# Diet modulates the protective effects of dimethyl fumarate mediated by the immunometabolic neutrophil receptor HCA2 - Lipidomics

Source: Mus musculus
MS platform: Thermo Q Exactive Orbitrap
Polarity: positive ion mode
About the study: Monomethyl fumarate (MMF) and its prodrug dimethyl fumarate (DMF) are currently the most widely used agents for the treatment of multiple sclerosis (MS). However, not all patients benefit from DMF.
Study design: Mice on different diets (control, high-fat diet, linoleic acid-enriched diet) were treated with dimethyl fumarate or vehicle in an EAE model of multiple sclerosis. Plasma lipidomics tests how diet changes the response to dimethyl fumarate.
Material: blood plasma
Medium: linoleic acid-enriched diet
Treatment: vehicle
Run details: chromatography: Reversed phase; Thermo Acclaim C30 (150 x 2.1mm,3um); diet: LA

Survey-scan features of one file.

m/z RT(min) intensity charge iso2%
619.603 22.13 1.3e7 1 -
918.886 22.13 8.1e6 - -
948.896 22.13 5.5e6 1 -
922.880 22.13 3.5e6 1 20
923.841 22.13 3.3e6 1 -
920.894 22.13 1.9e6 - -
808.813 22.13 1.7e6 1 -
1322.175 22.13 1.2e6 1 -
953.853 22.13 8.0e5 1 -
927.836 22.13 6.4e5 - -
949.856 22.13 5.5e5 - -
1310.172 22.13 4.8e5 1 -
1271.149 22.13 4.7e5 - -
1348.190 22.13 4.0e5 - -
1308.163 22.13 3.8e5 1 -
338.343 22.13 2.6e5 - -
897.826 22.18 8.0e6 1 -
551.504 22.18 2.0e6 1 -
1340.218 22.18 7.3e5 - -
970.861 22.18 6.8e5 - -
944.846 22.18 6.6e5 1 -
579.536 22.18 6.0e5 - -
2003.812 22.18 3.8e5 - -
1455.257 22.18 2.2e5 - -
866.856 22.22 1.1e7 1 19
871.811 22.22 7.9e6 1 -
988.929 22.22 5.5e6 1 -
621.619 22.22 4.7e6 1 -
696.667 22.22 3.4e6 1 14
701.622 22.22 3.1e6 1 -
1352.222 22.22 2.6e6 1 -
1375.299 22.22 2.3e6 - -
993.884 22.22 1.3e6 1 -
2005.838 22.22 7.4e5 - -
1047.985 22.22 6.4e5 1 -
1359.269 22.22 6.3e5 - -
848.844 22.22 5.2e5 - -
1361.280 22.22 4.2e5 - -
1369.257 22.22 3.7e5 - -
1363.292 22.22 3.6e5 - -
1524.422 22.22 3.4e5 - -
962.913 22.27 1.3e7 1 25
1349.281 22.27 9.6e6 1 48
936.897 22.27 5.9e6 1 20
1354.237 22.27 4.6e6 1 49
1979.815 22.27 2.4e6 - -
967.868 22.27 2.3e6 1 26
2006.846 22.27 2.2e6 1 95
2001.904 22.27 1.8e6 - -
1014.944 22.27 1.2e6 1 -
941.854 22.27 1.1e6 1 -
822.828 22.27 4.1e5 - -
1261.170 22.27 3.2e5 1 -
932.904 22.27 3.2e5 - -
911.842 22.27 3.0e5 - -
823.516 22.27 2.6e5 1 -
1040.960 22.27 2.5e5 - -
670.651 22.32 9.1e6 1 -
1306.244 22.32 8.2e6 1 -
675.606 22.32 3.5e6 1 -
1973.870 22.32 2.4e6 1 -
1948.861 22.32 1.5e6 - -
1954.815 22.32 1.0e6 - -
906.887 22.32 5.5e5 1 -
971.864 22.32 4.8e5 - -
1998.876 22.32 3.8e5 1 -
888.876 22.32 3.8e5 1 -
716.634 22.32 3.2e5 - -
1992.824 22.32 3.1e5 1 -
975.819 22.32 2.4e5 - -
465.450 22.32 2.2e5 - -
1263.191 22.36 8.8e6 1 49
950.913 22.36 1.5e6 1 20
1002.945 22.36 1.3e6 1 -
1268.146 22.36 8.2e5 1 -
1337.276 22.36 7.2e5 - -
862.861 22.36 7.1e5 1 -
880.872 22.36 4.7e5 - -
649.593 22.36 4.3e5 - -
674.654 22.36 3.3e5 - -
1339.291 22.36 3.3e5 - -
1028.961 22.36 2.8e5 1 -
1007.901 22.36 2.5e5 - -
647.636 22.41 2.9e6 1 -
976.929 22.41 2.6e6 1 27
946.919 22.41 2.4e6 1 23
951.875 22.41 1.2e6 1 26
1212.997 22.41 7.1e5 - -
920.849 22.41 5.5e5 1 -
981.885 22.41 5.4e5 1 -
836.843 22.41 4.5e5 1 -
623.578 22.41 3.7e5 1 -
955.867 22.41 3.0e5 1 -
867.818 22.41 2.6e5 1 -
841.800 22.41 2.1e5 - -
920.905 22.46 4.5e6 1 22
925.860 22.46 3.1e6 1 23
675.667 22.46 5.0e5 1 -
621.621 22.49 4.6e6 1 10
894.890 22.49 3.5e6 1 21
